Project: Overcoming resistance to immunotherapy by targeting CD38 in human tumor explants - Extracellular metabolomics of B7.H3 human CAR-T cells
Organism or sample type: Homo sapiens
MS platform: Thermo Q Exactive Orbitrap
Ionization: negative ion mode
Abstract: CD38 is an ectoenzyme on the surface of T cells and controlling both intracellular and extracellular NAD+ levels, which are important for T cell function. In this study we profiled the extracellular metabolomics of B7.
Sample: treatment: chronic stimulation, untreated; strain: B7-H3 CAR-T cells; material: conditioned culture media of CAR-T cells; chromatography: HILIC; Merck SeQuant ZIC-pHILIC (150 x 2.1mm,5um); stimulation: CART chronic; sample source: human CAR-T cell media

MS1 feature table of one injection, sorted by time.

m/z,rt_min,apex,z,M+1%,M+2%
101.060,5.87,2.8e5,-,-,-
261.078,5.89,8.8e5,-,-,-
89.033,5.89,7.4e5,-,-,-
307.055,5.89,3.6e5,-,-,-
130.080,5.90,1.4e6,-,-,-
130.095,5.92,8.5e5,-,-,-
348.952,5.92,8.5e5,-,-,-
194.905,5.92,8.3e5,-,-,-
130.096,5.92,7.5e5,-,-,-
170.079,5.92,6.5e5,-,-,-
314.982,5.92,2.8e5,-,-,-
123.902,5.94,5.8e5,-,-,-
258.920,5.94,4.2e5,-,-,-
132.091,5.96,2.1e6,-,-,-
403.068,5.96,9.7e5,-,-,-
287.989,5.96,8.6e5,-,-,-
198.040,5.96,8.3e5,-,-,-
246.066,5.96,8.1e5,-,-,-
231.048,5.96,7.3e5,-,-,-
267.073,5.96,6.1e5,-,-,-
271.974,5.96,5.8e5,-,-,-
289.985,5.96,4.6e5,-,-,-
198.954,5.96,4.6e5,-,-,-
301.019,5.96,4.5e5,-,-,-
272.971,5.96,4.3e5,-,-,-
256.028,5.96,3.8e5,-,-,-
170.997,5.96,3.6e5,-,-,-
228.993,5.96,3.1e5,-,-,-
489.614,5.96,2.6e5,-,-,-
245.030,5.98,2.4e6,1,14,-
269.978,5.98,1.7e6,-,-,-
243.066,5.98,8.1e5,-,-,-
294.993,5.98,7.4e5,-,-,-
366.963,5.98,6.4e5,-,-,-
151.061,5.98,5.8e5,-,-,-
230.052,5.98,5.7e5,-,-,-
245.066,5.98,4.3e5,-,-,-
340.051,5.98,3.3e5,-,-,-
408.113,5.98,3.2e5,-,-,-
288.052,5.98,3.1e5,-,-,-
324.092,5.98,2.7e5,-,-,-
236.008,5.98,2.6e5,-,-,-
132.867,5.98,2.5e5,-,-,-
130.128,6.00,8.4e5,-,-,-
359.078,6.00,7.3e5,-,-,-
154.947,6.00,7.1e5,-,-,-
130.049,6.00,6.7e5,-,-,-
261.042,6.00,6.5e5,-,-,-
136.101,6.00,5.9e5,-,-,-
163.024,6.00,3.1e5,-,-,-
169.014,6.00,2.7e5,-,-,-
116.071,6.02,2.1e6,-,-,-
226.996,6.02,1.1e6,-,-,-
130.126,6.02,8.9e5,-,-,-
178.072,6.02,8.7e5,-,-,-
169.061,6.02,6.5e5,-,-,-
192.001,6.02,6.5e5,-,-,-
130.098,6.02,4.8e5,-,-,-
201.040,6.02,4.2e5,-,-,-
367.068,6.02,4.2e5,-,-,-
161.009,6.02,4.1e5,-,-,-
290.982,6.02,3.9e5,-,-,-
344.975,6.02,3.8e5,-,-,-
402.072,6.02,3.5e5,-,-,-
293.996,6.02,3.4e5,-,-,-
155.046,6.02,3.3e5,-,-,-
326.104,6.02,3.1e5,-,-,-
313.084,6.02,2.9e5,-,-,-
248.973,6.02,2.9e5,-,-,-
262.097,6.04,1.7e6,1,20,40
130.070,6.04,7.1e5,-,-,-
133.031,6.04,6.2e5,-,-,-
237.004,6.04,5.2e5,-,-,-
233.047,6.04,3.1e5,-,-,-
307.047,6.04,2.7e5,-,-,-
145.014,6.06,2.5e6,-,-,-
172.025,6.06,1.1e6,-,-,-
130.047,6.06,8.5e5,-,-,-
261.061,6.06,5.5e5,-,-,-
176.092,6.06,5.2e5,-,-,-
215.067,6.06,4.1e5,-,-,-
372.970,6.06,3.2e5,-,-,-
199.170,6.06,2.6e5,-,-,-
299.057,6.06,2.6e5,-,-,-
206.067,6.08,5.0e5,-,-,-
327.100,6.10,7.8e5,-,-,-
89.015,6.10,7.7e5,-,-,-
275.057,6.10,7.3e5,-,-,-
243.031,6.10,5.1e5,-,-,-
130.105,6.10,3.4e5,-,-,-
148.991,6.10,3.1e5,-,-,-
288.053,6.10,2.8e5,-,-,-
263.040,6.10,2.8e5,-,-,-
337.041,6.11,8.6e5,-,-,-
217.082,6.11,2.5e5,-,-,-
367.014,6.13,3.0e5,-,-,-
375.073,6.13,2.8e5,-,-,-
91.031,6.13,2.5e5,-,-,-
191.019,6.15,1.4e6,-,-,-
89.046,6.15,9.9e5,-,-,-
